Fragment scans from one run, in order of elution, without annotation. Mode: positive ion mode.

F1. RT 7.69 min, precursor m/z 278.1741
# Very strong
117.0356, 191.0610, 218.0867, 233.1119
# Strong
91.0157, 105.0338, 155.0571, 178.0503, 179.0585, 192.0674, 203.0629, 204.0695, 205.0796, 278.1748
# Medium
115.0190, 129.0385, 141.0404, 193.0776

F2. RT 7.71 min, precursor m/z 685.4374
# Very strong
685.4365
# Medium
647.3636, 648.3693
# Weak
104.9554, 186.9712, 268.9806, 519.2589, 520.2645, 649.3674, 683.3441

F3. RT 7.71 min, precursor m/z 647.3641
# Very strong
647.3643
# Weak
104.9556, 184.8662, 186.9701

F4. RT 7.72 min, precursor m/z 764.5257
# Very strong
764.5288
# Strong
685.4388
# Medium
102.0905, 497.2753, 498.2737, 519.2594, 686.4451, 761.4314, 762.4373
# Weak
176.0399, 228.9645, 268.9793, 467.2969, 525.3471, 683.2674, 743.9995, 761.2580, 761.5125

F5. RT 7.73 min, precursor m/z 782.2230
# Very strong
779.5267, 779.7784, 780.0257, 780.2769
# Strong
158.1272, 467.3063, 525.3446, 764.5300, 780.5240
# Medium
117.0561, 351.2130, 447.2869, 467.7999, 496.3269, 554.3679, 629.3741, 647.3603, 764.1914

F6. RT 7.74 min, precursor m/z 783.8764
# Very strong
783.8749
# Weak
117.0572, 158.1253, 351.2153, 389.2437, 438.2813, 467.3047, 496.3259, 525.3423, 554.3703, 647.3644, 743.7513, 764.1981, 764.5284, 764.8627, 780.0278, 780.2767, 780.5238

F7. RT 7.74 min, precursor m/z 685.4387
# Very strong
685.4369
# Medium
647.3630
# Weak
104.9565, 172.9572, 186.9711, 268.9820, 519.2579, 520.2617, 648.3644, 649.3716, 683.3403

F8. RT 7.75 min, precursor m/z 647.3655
# Very strong
647.3646
# Weak
172.9564, 175.0086, 176.0467, 184.8637, 186.9731, 254.9632, 268.9817, 499.3675, 585.5366, 608.4199, 609.4213, 645.4842

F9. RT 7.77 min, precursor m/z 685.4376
# Very strong
685.4369
# Medium
647.3663
# Weak
104.9551, 186.9739, 196.9696, 268.9811, 519.2570, 520.2607, 608.4211, 648.3707, 649.3656, 683.3474

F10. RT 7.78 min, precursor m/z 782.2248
# Very strong
779.5270, 779.7769, 780.0317, 780.2788
# Strong
186.0976, 467.2996, 780.5334
# Medium
380.2343, 389.2393, 438.2795, 447.2838, 496.3254, 525.3494, 554.3641, 583.3893, 647.3636, 764.1953, 764.5312

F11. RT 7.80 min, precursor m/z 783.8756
# Very strong
783.8752
# Weak
117.0560, 186.0984, 389.2416, 409.2603, 438.2827, 447.2862, 467.2991, 496.3266, 525.3465, 554.8683, 612.4183, 737.5024, 743.5038, 764.1970, 780.0226, 780.2776, 780.5281

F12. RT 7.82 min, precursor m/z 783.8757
# Very strong
783.8747
# Weak
117.0563, 186.0999, 389.2432, 438.2837, 447.2848, 467.3069, 467.8048, 496.3213, 525.3482, 554.3687, 583.3929, 670.4633, 764.1949, 780.0183, 780.2773, 780.5259, 780.7736

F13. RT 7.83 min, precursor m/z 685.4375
# Very strong
685.4376
# Weak
104.9554, 176.0390, 186.9679, 519.2570, 520.2627, 608.4193, 647.3625, 648.3672, 683.3412, 683.4453

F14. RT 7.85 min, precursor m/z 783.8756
# Very strong
783.8746
# Weak
117.0565, 175.1055, 389.2417, 409.2541, 438.2780, 467.3046, 496.3256, 525.3466, 563.3760, 737.5029, 764.5242, 780.0236, 780.2749, 780.5209, 780.7846, 781.4926, 781.5377

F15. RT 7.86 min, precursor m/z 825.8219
# Very strong
803.2189, 825.8226
# Strong
783.8750, 802.8858, 803.5574, 811.3130, 811.5606, 822.5690
# Medium
780.0290, 780.2770, 783.5361, 784.2056, 803.8942, 811.0640, 811.8154, 822.2339, 822.9032, 823.2348

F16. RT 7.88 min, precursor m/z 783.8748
# Very strong
783.8746
# Weak
117.0558, 186.1003, 313.1855, 389.2404, 409.2578, 438.2796, 447.2868, 467.3040, 496.3241, 525.3482, 554.3671, 743.4973, 780.0236, 780.2742, 780.5269, 780.7746, 781.7443

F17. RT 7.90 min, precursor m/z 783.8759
# Very strong
783.8748
# Weak
186.1003, 380.2356, 389.2415, 438.2802, 438.7828, 447.2860, 467.3028, 496.3231, 505.3303, 525.3500, 554.3724, 583.3923, 743.2570, 780.0268, 780.2795, 780.5295, 780.7789

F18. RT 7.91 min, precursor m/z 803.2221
# Very strong
803.2216
# Strong
783.5391, 783.8746
# Medium
784.2072, 784.5438, 784.8766
# Weak
117.0568, 175.1070, 186.0963, 254.9606, 409.2574, 467.3022, 496.3279, 496.8212, 525.3467, 758.2555, 785.2043, 801.5326

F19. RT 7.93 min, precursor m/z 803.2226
# Very strong
803.2215
# Strong
783.5399, 783.8762, 784.2101
# Medium
784.5434
# Weak
186.0980, 409.2630, 438.2805, 496.3246, 505.3312, 525.3507, 554.3704, 754.5114, 780.0375, 780.2797, 783.7672, 784.8788, 785.2137

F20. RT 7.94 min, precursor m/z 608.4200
# Very strong
608.4184
# Medium
104.9557, 172.9513, 176.0409, 184.8618, 186.9701, 585.5338, 605.4265, 605.5375, 606.5368
# Weak
64.9354, 166.9818, 175.0082, 214.9482, 268.9848, 283.2429, 605.3727, 606.3954

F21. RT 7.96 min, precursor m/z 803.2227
# Very strong
803.2223
# Strong
783.5411, 783.8746
# Medium
784.2099, 784.5438
# Weak
175.1070, 186.0985, 254.9627, 380.2351, 389.2422, 409.2578, 496.3237, 612.4084, 754.5050, 779.5297, 780.0324, 784.8779, 785.2096

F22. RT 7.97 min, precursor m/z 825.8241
# Very strong
825.8225
# Strong
802.8895, 803.2241, 803.5543, 822.5702, 822.9056
# Medium
779.7704, 780.0280, 783.5366, 783.8752, 784.2068, 803.8926, 811.0588, 811.3134, 811.5638, 811.8192, 822.2358, 823.2366

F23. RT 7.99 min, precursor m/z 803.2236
# Very strong
803.2234
# Strong
783.5422, 783.8745
# Medium
784.2090, 784.5446
# Weak
186.0977, 244.1486, 447.2851, 467.3022, 496.3232, 525.3472, 757.7644, 758.0212, 758.2640, 779.7786, 780.2903, 784.8802, 787.0458

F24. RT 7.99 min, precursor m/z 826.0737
# Very strong
826.0729
# Strong
802.8882, 803.2242, 803.5614, 811.5652, 822.5720, 822.9031
# Medium
779.7757, 780.0228, 783.5371, 783.8730, 784.2115, 803.8900, 811.0629, 811.3134, 811.8138, 822.2381, 823.2413

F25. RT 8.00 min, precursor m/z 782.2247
# Very strong
779.7744, 780.0298, 780.2786
# Strong
779.5243, 780.5225
# Medium
186.0993, 186.9717, 389.2400, 438.2826, 438.7810, 447.2849, 467.3049, 496.3209, 525.3464, 641.4308, 778.5357, 778.8657, 779.4127

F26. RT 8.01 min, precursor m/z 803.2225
# Very strong
803.2238
# Strong
783.5413, 783.8773
# Medium
784.2078, 784.5463
# Weak
186.0983, 186.9714, 389.2419, 409.2553, 496.3237, 496.8244, 554.3628, 583.3855, 769.2709, 779.5244, 779.7843, 780.2843, 784.8777

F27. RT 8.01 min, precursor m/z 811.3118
# Very strong
811.3127
# Strong
783.5409, 783.8718, 784.2103, 784.5412
# Medium
670.4550, 768.5237, 769.2745, 784.8755, 785.2135
# Weak
467.3001, 473.9783, 670.9581, 699.4821, 758.0278, 768.7689, 769.0320, 769.5125

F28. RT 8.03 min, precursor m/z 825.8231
# Very strong
803.2224, 822.5704, 825.8234
# Strong
802.8880, 803.5566, 811.3080, 811.5653, 822.2357, 822.9040
# Medium
783.5356, 783.8745, 802.2181, 802.5529, 803.8882, 811.0580, 811.8159, 823.2372, 823.5735

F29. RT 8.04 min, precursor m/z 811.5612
# Very strong
811.5617
# Strong
783.5411, 783.8786, 784.2120
# Medium
768.7686, 769.0192, 784.5416, 784.8792
# Weak
186.1000, 438.2825, 512.6683, 670.4585, 757.5165, 769.2646, 785.2112, 794.5423, 808.5563, 808.7853

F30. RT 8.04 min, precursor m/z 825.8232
# Very strong
822.5707, 825.8242
# Strong
802.8882, 803.2236, 803.5546, 811.3124, 822.2338, 822.9068
# Medium
779.7776, 780.0275, 783.5365, 783.8766, 803.8878, 811.0611, 811.5622, 811.8160, 823.2405, 823.5678

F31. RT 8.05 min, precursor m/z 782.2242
# Very strong
779.5276, 779.7793, 780.0266, 780.2776
# Strong
780.5219
# Medium
186.9702, 351.2168, 389.2419, 409.2576, 438.2791, 438.7875, 467.3045, 467.8083, 699.4777, 719.8253, 743.2507, 778.5300, 779.1315

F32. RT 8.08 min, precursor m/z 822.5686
# Very strong
802.8878, 803.2233, 822.5703
# Strong
803.5550, 803.8939
# Medium
158.1247, 554.3713, 685.4352, 779.5262, 779.7747, 780.0280, 780.2764, 802.5515, 804.2314, 805.5458, 811.3105, 811.5567, 818.8920

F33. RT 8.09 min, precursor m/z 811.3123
# Very strong
811.3118
# Strong
783.5398, 783.8768, 784.2117
# Medium
768.7668, 769.0204, 769.2751, 784.5471, 784.8759, 785.2165
# Weak
409.2557, 467.3045, 473.9726, 496.3214, 768.5210, 794.2800, 808.7928, 809.0516

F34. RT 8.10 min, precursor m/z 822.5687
# Very strong
803.2219, 822.5718
# Strong
802.8896, 803.5577
# Medium
473.9754, 685.4474, 779.5331, 779.7759, 780.0262, 780.2787, 783.5398, 803.8923, 804.2184, 805.2841, 805.5495, 805.7917, 811.5608, 818.8980

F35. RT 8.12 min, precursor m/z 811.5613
# Very strong
811.5633
# Strong
783.5396, 783.8743
# Medium
496.3206, 768.5197, 768.7699, 769.2696, 784.2139, 784.5493, 784.8745
# Weak
254.9651, 525.3395, 641.4363, 670.4510, 699.9913, 728.5027, 794.2823, 809.3047

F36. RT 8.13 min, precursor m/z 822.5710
# Very strong
803.2220, 822.5704
# Strong
802.8889, 803.5540
# Medium
158.1260, 554.3685, 685.4396, 779.7764, 780.0252, 802.5548, 803.8916, 805.2983, 811.0548, 811.3099, 811.5652, 819.5594, 820.0490, 820.5563

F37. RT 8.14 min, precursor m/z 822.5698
# Very strong
822.5687
# Strong
802.8885, 803.2230, 803.5582
# Medium
685.4405, 779.5182, 779.7799, 780.0226, 780.2743, 803.8913, 804.2292, 805.2947, 811.0591, 811.3177, 818.8970, 819.8052, 820.0573, 820.2990

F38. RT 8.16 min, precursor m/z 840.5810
# Very strong
783.5389, 783.8750, 784.2103, 840.5834
# Strong
784.5447, 822.5657, 825.8254, 826.0723, 837.0833, 837.2504, 837.3338, 837.5850
# Medium
817.9009, 825.5701, 826.3304, 826.5732, 836.8250, 836.9061

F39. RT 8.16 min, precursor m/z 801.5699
# Very strong
783.5369, 783.8776
# Strong
447.2914, 467.3039, 784.2065, 784.5465, 798.5464
# Medium
380.2374, 389.2439, 409.2547, 438.2805, 496.3266, 496.8271, 554.3651, 758.0100, 783.2732, 798.2165, 798.2947

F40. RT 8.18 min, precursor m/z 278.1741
# Very strong
117.0355, 191.0614, 218.0888, 233.1127
# Strong
91.0152, 105.0340, 155.0561, 178.0530, 179.0592, 192.0660, 204.0703, 205.0780
# Medium
129.0377, 193.0751, 203.0630, 219.0908, 234.1145, 278.1757

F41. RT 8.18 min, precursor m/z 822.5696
# Very strong
822.5709
# Strong
685.4377, 802.8895, 803.2214, 803.5590
# Medium
158.1263, 686.4431, 780.0287, 803.8875, 804.2252, 805.2950, 811.0601, 811.3195, 811.5613, 818.8997, 819.8081, 820.0555, 820.3063

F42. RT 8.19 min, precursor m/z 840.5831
# Very strong
783.8748, 784.2072
# Strong
687.4445, 783.5405, 784.5430, 825.8221, 826.0724, 836.8332, 837.0804, 837.2415, 837.3287, 837.5858, 840.5842
# Medium
686.4384, 825.5721, 826.3258, 826.5797, 836.9153

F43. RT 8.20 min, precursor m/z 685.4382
# Very strong
685.4376

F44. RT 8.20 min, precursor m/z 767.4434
# Very strong
685.4393
# Strong
686.4424
# Medium
102.0914, 687.4449

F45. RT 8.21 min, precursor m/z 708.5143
# Very strong
495.2621, 551.3262, 607.3912
# Strong
496.2657, 552.3289, 608.3925, 663.4547, 664.4587
# Medium
439.1990, 553.3348, 609.4001, 665.4606
# Weak
104.9569, 184.8674, 186.9718, 440.2028, 497.2682, 705.4557

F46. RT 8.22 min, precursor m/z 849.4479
# Very strong
685.4384
# Strong
686.4415
# Medium
687.4463, 802.8870, 803.2234, 811.3142, 811.5641, 811.8127
# Weak
104.9562, 186.9713, 803.5546, 805.2921, 811.0568, 822.5696, 825.8208, 826.0724, 826.3279, 847.5856

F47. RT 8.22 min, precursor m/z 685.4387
# Very strong
685.4385

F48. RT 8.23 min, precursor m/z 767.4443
# Very strong
685.4385
# Strong
686.4418
# Medium
102.0913, 687.4470
# Weak
688.4471

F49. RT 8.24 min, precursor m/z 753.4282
# Very strong
685.4390
# Strong
686.4410
# Medium
88.0733, 687.4435

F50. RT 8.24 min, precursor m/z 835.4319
# Very strong
685.4386
# Strong
686.4401
# Medium
687.4489
# Weak
173.0536, 176.0393, 688.4470, 783.5468, 783.8819, 811.3135, 811.5676, 832.5723, 832.9109

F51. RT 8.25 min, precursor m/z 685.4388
# Very strong
685.4383

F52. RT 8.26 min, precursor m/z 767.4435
# Very strong
685.4376
# Strong
686.4423
# Medium
102.0913, 687.4451

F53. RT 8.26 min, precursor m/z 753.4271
# Very strong
685.4379
# Strong
686.4415
# Medium
88.0731, 687.4422

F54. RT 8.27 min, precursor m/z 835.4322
# Very strong
685.4384
# Strong
686.4415
# Medium
687.4453
# Weak
173.0514, 175.0084, 783.8761, 804.2272, 811.5670, 832.5689

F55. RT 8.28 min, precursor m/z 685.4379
# Very strong
685.4376

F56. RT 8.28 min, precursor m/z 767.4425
# Very strong
685.4374
# Strong
686.4408
# Medium
102.0909, 687.4444

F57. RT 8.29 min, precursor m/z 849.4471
# Very strong
685.4374
# Strong
686.4411
# Medium
687.4435
# Weak
104.9567, 186.9705, 688.4509, 802.8867, 803.2235, 803.5562, 811.3088, 811.5641, 822.5706, 823.2422, 826.0773

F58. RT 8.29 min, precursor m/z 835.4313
# Very strong
685.4379
# Strong
686.4401
# Medium
687.4446
# Weak
173.0513, 176.0410, 688.4472

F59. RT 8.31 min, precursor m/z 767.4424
# Very strong
685.4383
# Strong
686.4411
# Medium
102.0911, 687.4449

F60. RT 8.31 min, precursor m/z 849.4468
# Very strong
685.4374
# Strong
686.4406
# Medium
687.4426
# Weak
104.9562, 186.9707, 802.8877, 803.2280, 811.0592, 811.3125, 822.5718, 822.9059, 825.8158

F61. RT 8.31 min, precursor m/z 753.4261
# Very strong
685.4377
# Strong
686.4404
# Medium
687.4441
# Weak
88.0725

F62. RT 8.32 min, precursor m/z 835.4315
# Very strong
685.4370
# Strong
686.4409
# Medium
687.4431
# Weak
173.0510, 811.5554, 832.5735

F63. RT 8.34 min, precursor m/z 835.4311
# Very strong
685.4374
# Strong
686.4409
# Medium
687.4420
# Weak
173.0519

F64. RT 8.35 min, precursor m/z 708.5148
# Very strong
495.2612, 551.3264, 607.3896
# Strong
552.3297, 608.3965, 663.4551
# Medium
439.1949, 496.2672, 609.3957, 664.4566
# Weak
440.1996, 497.2741, 551.4020, 553.3273, 665.4646

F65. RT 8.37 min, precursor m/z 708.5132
# Very strong
495.2603, 551.3259, 607.3918
# Strong
496.2653, 552.3300, 608.3917, 663.4531
# Medium
439.1988, 553.3353, 609.3964, 664.4584, 665.4487
# Weak
440.2038, 497.2646, 706.3863

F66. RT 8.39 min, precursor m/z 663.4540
# Very strong
495.2623
# Strong
439.1977, 496.2648, 551.3256
# Medium
383.1318, 440.2017, 497.2660, 552.3308, 607.3885, 608.3928, 663.4551
# Weak
384.1331, 441.2009, 553.3344, 609.3935

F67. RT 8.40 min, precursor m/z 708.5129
# Very strong
495.2620, 551.3248, 607.3896, 663.4529
# Strong
496.2656, 552.3281, 608.3932, 664.4567
# Medium
439.1966, 440.2086, 553.3290, 665.4569
# Weak
383.1339, 497.2695, 609.3950

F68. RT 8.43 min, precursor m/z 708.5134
# Very strong
495.2603, 551.3268, 607.3913
# Strong
496.2648, 552.3325, 608.3936, 663.4536, 664.4566
# Medium
439.1928, 497.2680, 553.3337, 609.3976, 665.4622
# Weak
440.2069, 687.4740, 705.8171

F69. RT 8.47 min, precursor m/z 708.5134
# Very strong
495.2617, 551.3259, 607.3904
# Strong
552.3303, 608.3946, 663.4542
# Medium
439.1997, 496.2647, 553.3267, 609.4022, 664.4575, 665.4608
# Weak
383.1245, 440.2061, 497.2686, 498.2709, 706.4731

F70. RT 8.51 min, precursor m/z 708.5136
# Very strong
495.2604, 551.3246, 607.3909
# Strong
496.2629, 552.3303, 608.3917, 663.4523
# Medium
104.9582, 186.9723, 439.1974, 440.2013, 553.3297, 559.5186, 609.4032, 664.4575, 665.4672
# Weak
497.2780, 706.4638

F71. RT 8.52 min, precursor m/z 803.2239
# Very strong
803.2225
# Weak
117.0566, 157.0749, 175.1069, 186.0983, 380.2349, 389.2382, 409.2560, 438.2819, 447.2853, 467.3041, 496.3254, 496.8270, 505.3345, 525.3433, 554.3741, 737.4999, 758.0138

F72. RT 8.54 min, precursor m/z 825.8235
# Very strong
822.5708, 822.9045
# Strong
802.8896, 803.2233, 803.5546, 822.2361, 823.2413, 825.8223
# Medium
803.8921, 811.3099, 811.5654, 811.8159, 821.9012, 823.5754, 823.9062
# Weak
686.4436, 804.2223, 811.0620

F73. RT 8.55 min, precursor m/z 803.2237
# Very strong
803.2234
# Weak
157.0757, 175.1062, 186.0989, 389.2426, 409.2580, 438.2823, 447.2897, 467.3021, 496.3300, 505.3301, 525.3428, 554.3747, 641.4349, 670.4592, 679.4628, 737.5079, 795.5528

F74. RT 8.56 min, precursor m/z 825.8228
# Very strong
822.5706, 822.9051
# Strong
803.2213, 822.2352, 823.2395, 825.8230
# Medium
802.8898, 803.5584, 803.8885, 811.3126, 811.5633, 821.8975, 823.5711, 823.9079
# Weak
686.4371, 804.2227, 811.0678, 811.8121

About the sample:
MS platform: impact HD
Sample: run type: pooled QC
Project: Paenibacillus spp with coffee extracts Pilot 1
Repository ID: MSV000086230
